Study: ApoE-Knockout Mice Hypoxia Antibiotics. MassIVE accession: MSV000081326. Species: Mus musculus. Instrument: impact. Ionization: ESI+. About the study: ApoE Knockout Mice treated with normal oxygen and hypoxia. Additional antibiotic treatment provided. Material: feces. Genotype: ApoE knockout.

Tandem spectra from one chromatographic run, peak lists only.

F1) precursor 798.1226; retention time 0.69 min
  129.113 : 5%
  132.080 : 7%
  133.066 : 5%
  159.927 : 5%
  160.008 : 5%
  160.076 : 100%
  161.082 : 11%
  176.101 : 5%
  177.101 : 17%
  194.980 : 5%
  328.085 : 5%
  439.073 : 5%
  460.685 : 5%
  484.554 : 6%
  557.166 : 5%
  612.927 : 5%
  622.029 : 27%
  623.032 : 6%
  652.590 : 7%
  684.339 : 5%
  697.619 : 5%
  784.095 : 5%

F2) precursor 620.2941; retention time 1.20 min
  125.992 : 7%
  274.935 : 4%
  289.945 : 9%
  290.926 : 5%
  309.952 : 5%
  311.949 : 5%
  329.958 : 4%
  331.954 : 13%
  351.961 : 7%
  352.945 : 5%
  353.956 : 7%
  393.971 : 24%
  413.978 : 17%
  415.974 : 14%
  455.986 : 22%
  457.982 : 9%
  475.994 : 24%
  477.990 : 39%
  478.985 : 5%
  540.006 : 100%
  541.007 : 8%
  558.016 : 36%

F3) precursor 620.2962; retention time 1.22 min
  125.992 : 5%
  248.981 : 5%
  269.938 : 6%
  274.935 : 5%
  287.945 : 6%
  289.943 : 11%
  331.955 : 17%
  351.963 : 10%
  353.956 : 7%
  373.964 : 8%
  393.971 : 25%
  395.964 : 5%
  413.977 : 15%
  415.972 : 16%
  455.986 : 21%
  457.983 : 7%
  475.993 : 22%
  477.988 : 41%
  540.006 : 100%
  541.007 : 12%
  558.018 : 31%
  602.023 : 5%

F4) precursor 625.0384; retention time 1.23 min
  393.969 : 4%
  413.976 : 3%
  415.973 : 4%
  455.987 : 3%
  475.994 : 4%
  477.990 : 7%
  540.006 : 15%
  541.008 : 4%
  558.015 : 5%
  622.028 : 100%
  623.030 : 34%

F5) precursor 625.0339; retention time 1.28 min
  331.954 : 3%
  393.972 : 5%
  413.978 : 3%
  415.972 : 3%
  455.988 : 4%
  475.993 : 5%
  477.989 : 7%
  540.005 : 17%
  541.008 : 4%
  558.017 : 6%
  622.028 : 100%
  623.030 : 36%

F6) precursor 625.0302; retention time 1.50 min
  331.955 : 3%
  351.959 : 2%
  393.973 : 5%
  413.976 : 3%
  415.973 : 3%
  455.987 : 4%
  475.993 : 5%
  477.989 : 8%
  540.006 : 17%
  541.009 : 6%
  558.016 : 7%
  622.028 : 100%
  623.032 : 40%

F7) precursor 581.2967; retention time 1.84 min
  110.073 : 18%
  129.102 : 20%
  136.077 : 22%
  157.063 : 30%
  167.084 : 21%
  170.132 : 23%
  182.076 : 21%
  197.129 : 17%
  201.123 : 18%
  202.082 : 100%
  203.087 : 25%
  217.117 : 21%
  228.097 : 18%
  238.080 : 20%
  245.128 : 40%
  261.159 : 35%
  273.118 : 51%
  306.099 : 18%
  371.716 : 21%
  457.275 : 27%
  501.335 : 34%
  581.297 : 30%

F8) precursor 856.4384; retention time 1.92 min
  155.081 : 25%
  159.108 : 16%
  213.132 : 18%
  247.128 : 14%
  284.124 : 41%
  311.168 : 14%
  363.181 : 13%
  369.211 : 50%
  397.211 : 100%
  398.215 : 18%
  399.220 : 16%
  496.277 : 43%
  497.241 : 28%
  497.283 : 24%
  610.311 : 19%
  625.324 : 16%
  642.351 : 15%
  643.244 : 15%
  643.326 : 74%
  644.328 : 70%
  645.329 : 22%
  856.433 : 23%

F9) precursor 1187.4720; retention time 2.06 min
  337.253 : 11%
  460.250 : 16%
  462.267 : 100%
  463.270 : 21%
  478.261 : 42%
  479.265 : 10%
  480.276 : 72%
  481.279 : 16%
  496.270 : 19%
  498.287 : 64%
  499.290 : 16%
  514.281 : 25%
  515.286 : 6%
  516.297 : 16%
  1011.559 : 7%
  1012.561 : 6%
  1013.575 : 9%
  1029.569 : 13%
  1030.578 : 8%
  1031.587 : 13%
  1109.525 : 7%
  1111.541 : 8%

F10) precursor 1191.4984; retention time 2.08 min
  337.252 : 10%
  462.267 : 100%
  463.269 : 26%
  464.268 : 7%
  478.261 : 5%
  480.277 : 68%
  481.281 : 19%
  482.276 : 5%
  498.287 : 58%
  499.291 : 17%
  500.287 : 5%
  514.283 : 5%
  516.297 : 14%
  517.300 : 5%
  1013.575 : 13%
  1014.575 : 7%
  1015.578 : 5%
  1031.585 : 12%
  1032.590 : 8%
  1093.528 : 3%
  1111.540 : 8%
  1112.545 : 5%

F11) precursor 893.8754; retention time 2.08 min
  126.022 : 4%
  208.064 : 3%
  227.141 : 3%
  319.241 : 5%
  337.252 : 21%
  338.255 : 5%
  460.249 : 3%
  462.266 : 100%
  463.271 : 33%
  464.267 : 9%
  465.271 : 2%
  478.260 : 5%
  479.263 : 2%
  480.277 : 40%
  481.279 : 12%
  482.277 : 3%
  498.287 : 28%
  499.290 : 8%
  500.288 : 3%
  516.296 : 5%

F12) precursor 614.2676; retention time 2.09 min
  126.022 : 8%
  159.117 : 2%
  199.150 : 3%
  208.065 : 9%
  209.134 : 5%
  213.165 : 5%
  227.144 : 7%
  227.179 : 3%
  241.195 : 3%
  319.241 : 10%
  337.252 : 34%
  338.254 : 10%
  352.157 : 2%
  462.266 : 100%
  463.270 : 24%
  464.267 : 8%
  480.276 : 15%
  481.279 : 4%
  498.287 : 5%
  536.236 : 3%

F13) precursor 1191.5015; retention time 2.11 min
  337.252 : 12%
  462.267 : 100%
  463.269 : 26%
  464.269 : 6%
  480.277 : 64%
  481.281 : 19%
  482.277 : 6%
  498.287 : 53%
  499.290 : 20%
  500.287 : 5%
  516.297 : 12%
  517.300 : 4%
  1013.574 : 10%
  1014.579 : 7%
  1015.581 : 3%
  1031.587 : 11%
  1032.586 : 8%
  1033.594 : 3%
  1093.531 : 4%
  1111.543 : 7%
  1112.547 : 5%
  1113.544 : 4%

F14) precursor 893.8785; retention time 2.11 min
  126.020 : 3%
  208.064 : 3%
  227.143 : 3%
  319.240 : 4%
  337.252 : 19%
  338.256 : 7%
  460.252 : 3%
  462.267 : 100%
  463.270 : 33%
  464.268 : 10%
  465.268 : 3%
  478.264 : 4%
  480.277 : 42%
  481.279 : 12%
  482.277 : 5%
  498.287 : 26%
  499.291 : 8%
  500.285 : 3%
  516.300 : 5%

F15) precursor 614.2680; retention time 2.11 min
  126.022 : 11%
  159.117 : 3%
  199.148 : 3%
  208.064 : 9%
  209.133 : 4%
  213.163 : 6%
  227.142 : 10%
  227.180 : 4%
  241.196 : 3%
  319.241 : 11%
  320.245 : 5%
  337.251 : 39%
  338.257 : 8%
  352.157 : 3%
  354.174 : 3%
  462.266 : 100%
  463.268 : 30%
  464.266 : 7%
  480.276 : 17%
  481.281 : 6%
  498.285 : 6%
  536.232 : 4%

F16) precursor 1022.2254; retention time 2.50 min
  159.118 : 3%
  337.253 : 6%
  355.264 : 60%
  356.266 : 15%
  373.274 : 100%
  374.277 : 20%
  375.280 : 3%
  391.284 : 60%
  392.287 : 15%
  393.289 : 2%
  817.579 : 5%
  818.583 : 3%

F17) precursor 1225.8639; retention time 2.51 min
  337.253 : 5%
  353.247 : 4%
  355.264 : 51%
  356.267 : 12%
  371.257 : 7%
  372.261 : 2%
  373.274 : 100%
  374.277 : 22%
  375.279 : 3%
  389.268 : 6%
  391.285 : 82%
  392.288 : 20%
  393.291 : 3%
  407.279 : 7%
  408.282 : 2%
  817.579 : 11%
  818.583 : 6%

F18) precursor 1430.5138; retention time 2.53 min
  159.120 : 3%
  337.250 : 6%
  353.254 : 3%
  355.262 : 50%
  356.212 : 2%
  356.263 : 14%
  371.258 : 8%
  372.260 : 2%
  373.273 : 100%
  374.275 : 30%
  375.278 : 6%
  389.268 : 6%
  391.284 : 83%
  392.232 : 3%
  392.287 : 26%
  393.290 : 4%
  405.258 : 3%
  407.281 : 13%
  817.442 : 3%
  817.576 : 21%
  818.581 : 12%
  819.587 : 6%

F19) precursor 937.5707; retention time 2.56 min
  147.117 : 3%
  213.164 : 4%
  287.201 : 3%
  355.263 : 18%
  356.264 : 4%
  371.259 : 4%
  372.267 : 4%
  373.272 : 23%
  374.279 : 7%
  389.265 : 5%
  391.284 : 7%
  395.294 : 21%
  396.300 : 7%
  397.309 : 21%
  398.315 : 9%
  399.327 : 4%
  407.286 : 6%
  413.304 : 100%
  414.309 : 33%
  415.318 : 32%
  416.324 : 8%
  431.314 : 6%

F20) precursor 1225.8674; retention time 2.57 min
  159.117 : 5%
  337.251 : 4%
  353.246 : 9%
  354.249 : 3%
  355.263 : 64%
  356.266 : 22%
  371.257 : 15%
  372.260 : 5%
  373.273 : 100%
  374.277 : 28%
  375.279 : 4%
  389.268 : 18%
  390.272 : 5%
  391.283 : 34%
  392.287 : 9%
  393.284 : 3%
  405.263 : 4%
  407.278 : 23%
  408.280 : 6%
  409.293 : 4%
  817.582 : 4%
  818.585 : 4%

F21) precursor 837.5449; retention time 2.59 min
  161.133 : 3%
  247.168 : 3%
  337.256 : 3%
  355.263 : 37%
  356.267 : 14%
  371.255 : 6%
  372.260 : 3%
  373.273 : 94%
  374.276 : 41%
  375.280 : 8%
  389.266 : 3%
  391.283 : 8%
  392.286 : 4%
  426.321 : 11%
  427.324 : 5%
  429.261 : 58%
  430.263 : 14%
  431.275 : 100%
  432.279 : 23%
  433.282 : 3%
  447.269 : 4%
  449.286 : 10%

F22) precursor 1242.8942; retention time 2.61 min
  355.264 : 14%
  356.267 : 4%
  373.275 : 100%
  374.278 : 25%
  375.280 : 3%
  391.284 : 10%
  392.288 : 2%
  426.322 : 39%
  427.325 : 9%
  431.276 : 6%
  799.571 : 4%
  800.573 : 3%
  817.582 : 23%
  818.584 : 11%
  819.588 : 3%

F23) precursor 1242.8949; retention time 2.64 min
  355.263 : 35%
  356.266 : 8%
  373.274 : 100%
  374.277 : 23%
  375.280 : 4%
  389.270 : 3%
  391.283 : 11%
  392.288 : 3%
  424.306 : 4%
  426.322 : 64%
  427.324 : 17%
  428.327 : 3%
  429.261 : 7%
  431.277 : 21%
  432.279 : 4%
  449.286 : 3%
  799.570 : 6%
  800.572 : 3%
  817.580 : 31%
  818.584 : 15%
  819.588 : 5%
  834.604 : 4%

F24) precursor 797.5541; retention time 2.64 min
  147.118 : 2%
  159.117 : 3%
  207.139 : 3%
  213.164 : 3%
  245.155 : 5%
  247.168 : 3%
  335.238 : 5%
  337.253 : 6%
  343.264 : 4%
  353.248 : 25%
  354.251 : 5%
  355.263 : 100%
  356.266 : 22%
  357.275 : 6%
  371.258 : 18%
  372.262 : 5%
  373.274 : 55%
  374.277 : 12%
  375.279 : 2%
  389.269 : 21%
  390.271 : 5%
  391.279 : 3%

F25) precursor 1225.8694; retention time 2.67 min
  204.086 : 4%
  245.157 : 3%
  337.251 : 4%
  353.239 : 5%
  355.210 : 4%
  355.264 : 39%
  356.267 : 13%
  371.256 : 5%
  373.273 : 100%
  374.275 : 29%
  375.281 : 5%
  389.270 : 12%
  391.283 : 14%
  392.285 : 7%
  407.276 : 6%
  431.275 : 8%
  432.285 : 4%
  504.328 : 3%
  799.567 : 4%
  799.632 : 4%
  817.576 : 12%
  818.587 : 6%

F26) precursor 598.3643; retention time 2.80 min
  124.076 : 5%
  180.103 : 100%
  181.105 : 21%
  182.108 : 4%
  303.170 : 11%
  304.172 : 7%
  305.180 : 3%
  345.181 : 3%
  470.267 : 4%

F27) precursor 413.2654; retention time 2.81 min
  107.084 : 9%
  109.100 : 19%
  145.099 : 16%
  147.119 : 11%
  148.120 : 12%
  149.130 : 7%
  159.116 : 21%
  161.134 : 11%
  171.120 : 11%
  193.035 : 7%
  216.155 : 11%
  241.190 : 9%
  263.190 : 8%
  269.184 : 9%
  288.707 : 9%
  355.140 : 8%
  357.272 : 8%
  358.282 : 14%
  395.301 : 9%
  399.199 : 7%
  411.259 : 8%
  413.263 : 100%

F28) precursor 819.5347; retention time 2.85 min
  179.052 : 14%
  180.097 : 10%
  184.071 : 11%
  354.254 : 14%
  355.263 : 15%
  356.267 : 11%
  357.270 : 11%
  371.262 : 13%
  373.267 : 13%
  389.254 : 11%
  413.265 : 19%
  415.281 : 70%
  424.147 : 11%
  425.214 : 16%
  426.307 : 10%
  429.261 : 100%
  430.261 : 30%
  431.275 : 29%
  432.254 : 10%
  432.285 : 9%
  447.244 : 10%
  448.276 : 9%

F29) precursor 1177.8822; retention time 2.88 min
  201.164 : 2%
  243.211 : 3%
  339.269 : 7%
  357.279 : 100%
  358.282 : 29%
  359.285 : 4%
  375.289 : 21%
  376.292 : 6%

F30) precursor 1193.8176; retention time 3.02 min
  411.250 : 12%
  412.252 : 6%
  413.266 : 100%
  414.269 : 31%
  415.274 : 4%
  431.279 : 5%
  432.286 : 2%
  803.537 : 9%
  804.543 : 7%
  805.552 : 2%

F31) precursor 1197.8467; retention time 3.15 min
  357.281 : 5%
  391.284 : 4%
  392.288 : 2%
  411.250 : 6%
  412.249 : 2%
  413.266 : 100%
  414.270 : 30%
  415.281 : 68%
  416.284 : 20%
  417.288 : 2%
  431.275 : 7%
  433.293 : 8%
  803.541 : 5%
  804.542 : 2%
  805.556 : 7%
  806.561 : 5%
  807.571 : 10%
  808.576 : 5%

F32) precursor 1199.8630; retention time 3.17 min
  413.266 : 22%
  414.270 : 7%
  415.282 : 100%
  416.286 : 23%
  417.288 : 3%
  433.292 : 17%
  434.295 : 4%
  805.559 : 2%
  807.573 : 15%
  808.576 : 9%
  809.577 : 2%

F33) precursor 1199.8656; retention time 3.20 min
  415.283 : 100%
  416.285 : 24%
  417.288 : 3%
  433.293 : 19%
  434.295 : 5%
  807.573 : 15%
  808.576 : 7%

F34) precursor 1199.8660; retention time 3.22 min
  413.266 : 6%
  415.283 : 100%
  416.286 : 24%
  417.288 : 3%
  433.292 : 21%
  434.295 : 6%
  807.572 : 15%
  808.575 : 8%
  809.579 : 2%

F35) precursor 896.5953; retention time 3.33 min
  87.102 : 2%
  104.109 : 23%
  146.981 : 3%
  184.075 : 11%
  299.254 : 4%
  337.274 : 6%
  361.275 : 3%
  443.214 : 3%
  445.153 : 2%
  445.233 : 47%
  446.177 : 4%
  446.233 : 15%
  447.246 : 3%
  471.376 : 3%
  503.373 : 21%
  504.304 : 100%
  504.372 : 7%
  505.308 : 25%
  505.387 : 3%
  506.231 : 2%
  506.316 : 8%
  507.321 : 4%

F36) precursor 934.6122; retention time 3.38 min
  104.106 : 21%
  146.981 : 5%
  184.073 : 10%
  337.274 : 2%
  483.160 : 3%
  483.248 : 54%
  484.250 : 15%
  485.249 : 3%
  542.321 : 100%
  543.322 : 37%
  544.330 : 18%
  545.330 : 4%

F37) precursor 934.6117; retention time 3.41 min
  86.098 : 3%
  104.107 : 21%
  105.108 : 2%
  146.983 : 10%
  164.993 : 3%
  184.074 : 15%
  219.143 : 3%
  337.276 : 3%
  359.265 : 3%
  483.248 : 42%
  484.251 : 13%
  485.256 : 6%
  526.322 : 3%
  540.277 : 2%
  541.292 : 3%
  542.139 : 2%
  542.321 : 100%
  543.328 : 31%
  544.333 : 18%
  545.343 : 7%

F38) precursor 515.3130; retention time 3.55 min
  104.107 : 39%
  146.982 : 25%
  164.993 : 3%
  176.993 : 3%
  184.074 : 4%
  216.977 : 3%
  240.099 : 2%
  257.246 : 2%
  313.273 : 30%
  314.280 : 4%
  415.221 : 3%
  459.248 : 100%
  460.251 : 11%
  478.328 : 5%

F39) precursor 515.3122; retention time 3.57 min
  104.107 : 38%
  146.982 : 24%
  164.993 : 2%
  184.074 : 4%
  313.274 : 30%
  314.276 : 4%
  415.222 : 3%
  459.248 : 100%
  460.250 : 12%
  478.331 : 4%
  485.773 : 3%

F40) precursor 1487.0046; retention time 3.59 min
  104.107 : 9%
  184.074 : 8%
  478.327 : 3%
  496.340 : 100%
  497.343 : 23%
  498.345 : 4%
  510.355 : 2%
  599.438 : 3%
  991.671 : 48%
  992.674 : 25%
  993.676 : 8%

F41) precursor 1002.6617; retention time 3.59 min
  86.097 : 2%
  104.107 : 38%
  105.111 : 6%
  184.075 : 34%
  185.077 : 2%
  313.273 : 2%
  459.248 : 24%
  460.252 : 8%
  478.329 : 7%
  496.340 : 100%
  497.342 : 31%
  498.343 : 5%
  508.336 : 2%
  510.353 : 4%
  518.321 : 75%
  519.325 : 20%
  520.325 : 4%
  599.437 : 3%
  991.670 : 14%
  992.671 : 9%
  993.677 : 3%

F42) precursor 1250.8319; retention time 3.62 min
  104.107 : 33%
  184.073 : 42%
  185.079 : 3%
  459.250 : 9%
  460.250 : 6%
  478.327 : 9%
  496.340 : 100%
  497.342 : 28%
  498.345 : 7%
  510.353 : 4%
  518.322 : 62%
  519.324 : 18%
  520.330 : 6%
  599.437 : 3%
  758.560 : 5%
  991.670 : 21%
  992.678 : 13%
  993.673 : 3%
  1003.694 : 4%
  1013.653 : 14%
  1014.654 : 10%
  1015.669 : 6%

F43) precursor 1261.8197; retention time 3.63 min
  86.098 : 3%
  104.107 : 37%
  184.074 : 8%
  459.247 : 25%
  460.250 : 5%
  496.341 : 7%
  497.342 : 9%
  510.355 : 6%
  515.317 : 4%
  518.320 : 100%
  519.324 : 29%
  520.326 : 6%
  599.441 : 3%
  991.659 : 3%
  1010.642 : 5%
  1011.153 : 6%
  1011.643 : 4%
  1013.650 : 34%
  1014.654 : 21%
  1015.655 : 9%
  1016.671 : 3%
  1258.809 : 3%

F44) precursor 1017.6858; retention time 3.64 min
  104.107 : 21%
  184.075 : 100%
  185.077 : 5%
  459.248 : 14%
  460.252 : 5%
  478.329 : 4%
  496.339 : 57%
  497.342 : 13%
  498.346 : 3%
  518.321 : 30%
  519.324 : 15%
  520.329 : 4%
  522.355 : 34%
  523.359 : 10%
  524.361 : 2%
  1013.650 : 3%
  1014.656 : 3%
  1017.686 : 16%

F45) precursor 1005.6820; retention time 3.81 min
  104.107 : 43%
  105.112 : 6%
  184.074 : 74%
  185.075 : 5%
  459.242 : 5%
  478.296 : 6%
  478.331 : 7%
  480.343 : 5%
  482.362 : 18%
  483.365 : 9%
  492.341 : 7%
  496.339 : 100%
  497.344 : 28%
  510.354 : 100%
  511.359 : 27%
  512.359 : 7%
  518.324 : 9%
  522.355 : 23%
  523.353 : 11%
  544.333 : 6%
  545.338 : 7%
  1005.687 : 28%

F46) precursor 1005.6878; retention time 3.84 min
  104.107 : 66%
  184.075 : 100%
  459.243 : 6%
  478.329 : 7%
  480.351 : 7%
  482.359 : 29%
  483.360 : 7%
  485.263 : 10%
  486.259 : 7%
  492.344 : 7%
  496.338 : 96%
  497.341 : 23%
  510.355 : 81%
  511.359 : 23%
  518.318 : 18%
  522.353 : 24%
  523.359 : 19%
  524.368 : 8%
  532.336 : 15%
  533.338 : 6%
  544.336 : 15%
  1005.691 : 21%

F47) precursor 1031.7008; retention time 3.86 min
  104.107 : 39%
  184.074 : 59%
  258.115 : 6%
  459.247 : 12%
  473.261 : 5%
  492.344 : 6%
  496.334 : 5%
  504.340 : 7%
  510.355 : 100%
  511.358 : 30%
  512.363 : 7%
  518.323 : 15%
  519.320 : 6%
  522.354 : 95%
  523.293 : 5%
  523.357 : 40%
  524.358 : 9%
  532.331 : 15%
  533.333 : 7%
  544.331 : 12%
  545.340 : 6%
  1031.698 : 22%

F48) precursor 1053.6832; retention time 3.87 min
  86.098 : 5%
  104.107 : 50%
  146.984 : 5%
  184.076 : 17%
  459.250 : 5%
  473.260 : 23%
  485.265 : 33%
  486.267 : 20%
  510.366 : 5%
  518.317 : 11%
  519.318 : 5%
  522.352 : 11%
  523.360 : 9%
  532.337 : 67%
  533.339 : 24%
  544.337 : 100%
  545.341 : 21%
  546.342 : 11%
  547.335 : 6%
  780.559 : 6%
  1039.667 : 5%
  1053.680 : 17%

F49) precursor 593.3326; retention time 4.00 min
  109.103 : 9%
  120.085 : 10%
  144.075 : 9%
  148.004 : 20%
  148.082 : 10%
  180.102 : 86%
  181.104 : 20%
  184.071 : 34%
  185.079 : 12%
  187.149 : 10%
  239.065 : 10%
  279.221 : 9%
  299.143 : 12%
  301.154 : 100%
  302.157 : 9%
  303.151 : 10%
  319.251 : 9%
  427.269 : 15%
  438.256 : 11%
  439.269 : 13%
  473.261 : 11%
  590.348 : 10%

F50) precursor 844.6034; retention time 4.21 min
  86.096 : 3%
  104.107 : 42%
  105.110 : 3%
  146.983 : 7%
  147.988 : 3%
  167.108 : 2%
  262.018 : 2%
  291.171 : 4%
  299.673 : 2%
  341.298 : 4%
  399.290 : 3%
  421.265 : 5%
  470.302 : 3%
  478.823 : 3%
  487.278 : 85%
  487.355 : 3%
  488.281 : 27%
  489.282 : 4%
  546.352 : 100%
  547.356 : 28%
  548.358 : 7%
  682.648 : 2%

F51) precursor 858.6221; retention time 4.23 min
  104.108 : 13%
  142.031 : 3%
  146.983 : 6%
  149.093 : 5%
  155.010 : 11%
  184.075 : 4%
  216.065 : 9%
  310.312 : 10%
  341.305 : 100%
  342.277 : 7%
  342.310 : 22%
  421.268 : 12%
  461.267 : 5%
  464.315 : 14%
  482.320 : 38%
  483.327 : 11%
  487.275 : 13%
  488.282 : 10%
  502.318 : 3%
  503.243 : 5%
  546.354 : 14%
  547.347 : 5%

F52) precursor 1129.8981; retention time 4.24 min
  104.105 : 10%
  149.135 : 13%
  163.152 : 10%
  177.164 : 11%
  191.180 : 10%
  195.138 : 17%
  209.156 : 13%
  210.160 : 13%
  237.187 : 11%
  245.233 : 10%
  250.178 : 11%
  341.282 : 29%
  359.294 : 100%
  360.298 : 43%
  524.366 : 13%
  546.356 : 19%
  547.350 : 18%
  647.288 : 11%
  695.444 : 10%
  754.535 : 10%
  755.546 : 10%
  756.522 : 10%

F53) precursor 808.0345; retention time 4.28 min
  86.093 : 4%
  104.108 : 66%
  105.110 : 13%
  146.985 : 9%
  184.046 : 5%
  184.074 : 27%
  341.260 : 4%
  341.304 : 10%
  342.302 : 5%
  404.246 : 3%
  487.278 : 100%
  488.283 : 23%
  489.287 : 8%
  494.698 : 4%
  506.358 : 4%
  524.376 : 5%
  543.361 : 5%
  543.856 : 6%
  546.352 : 88%
  547.355 : 29%
  548.358 : 5%
  805.535 : 4%

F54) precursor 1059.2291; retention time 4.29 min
  104.106 : 42%
  105.109 : 4%
  184.074 : 36%
  185.081 : 9%
  341.302 : 5%
  487.181 : 3%
  487.278 : 30%
  488.280 : 8%
  506.355 : 9%
  518.316 : 4%
  524.371 : 95%
  525.374 : 32%
  526.381 : 7%
  538.380 : 6%
  546.352 : 100%
  547.356 : 38%
  548.360 : 8%
  570.288 : 3%
  1047.730 : 13%
  1048.740 : 15%
  1049.665 : 5%
  1049.743 : 5%

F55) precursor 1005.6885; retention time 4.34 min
  104.107 : 19%
  105.104 : 2%
  125.090 : 3%
  184.074 : 36%
  185.073 : 7%
  341.301 : 5%
  419.188 : 2%
  480.373 : 3%
  487.279 : 10%
  506.366 : 5%
  507.359 : 2%
  524.101 : 3%
  524.249 : 3%
  524.370 : 100%
  525.374 : 32%
  526.319 : 3%
  526.373 : 5%
  542.274 : 2%
  546.351 : 29%
  547.354 : 4%
  548.353 : 3%
  572.371 : 3%

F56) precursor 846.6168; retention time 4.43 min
  104.107 : 33%
  105.110 : 3%
  146.980 : 5%
  341.305 : 3%
  487.279 : 78%
  488.282 : 21%
  489.284 : 3%
  546.351 : 100%
  547.355 : 28%
  548.359 : 7%

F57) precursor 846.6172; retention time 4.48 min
  86.096 : 4%
  104.107 : 35%
  146.982 : 4%
  341.306 : 2%
  487.280 : 80%
  488.282 : 19%
  489.287 : 5%
  546.352 : 100%
  547.354 : 33%
  548.358 : 6%

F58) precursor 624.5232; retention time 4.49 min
  287.949 : 2%
  323.256 : 61%
  324.259 : 14%
  325.263 : 2%
  331.954 : 2%
  393.973 : 4%
  413.977 : 2%
  415.968 : 3%
  455.985 : 3%
  475.992 : 4%
  477.990 : 6%
  540.005 : 14%
  541.005 : 3%
  558.016 : 5%
  622.028 : 100%

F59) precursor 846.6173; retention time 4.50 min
  104.107 : 49%
  105.111 : 4%
  146.983 : 5%
  341.306 : 4%
  485.276 : 3%
  487.279 : 84%
  488.283 : 20%
  489.281 : 6%
  546.352 : 100%
  547.354 : 36%
  548.359 : 5%
  684.651 : 3%

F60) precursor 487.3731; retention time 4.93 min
  123.087 : 7%
  123.115 : 7%
  130.063 : 9%
  140.047 : 8%
  147.107 : 8%
  165.095 : 10%
  197.080 : 8%
  321.286 : 5%
  323.226 : 7%
  358.223 : 8%
  424.361 : 7%
  485.294 : 5%
  485.359 : 18%
  487.370 : 100%
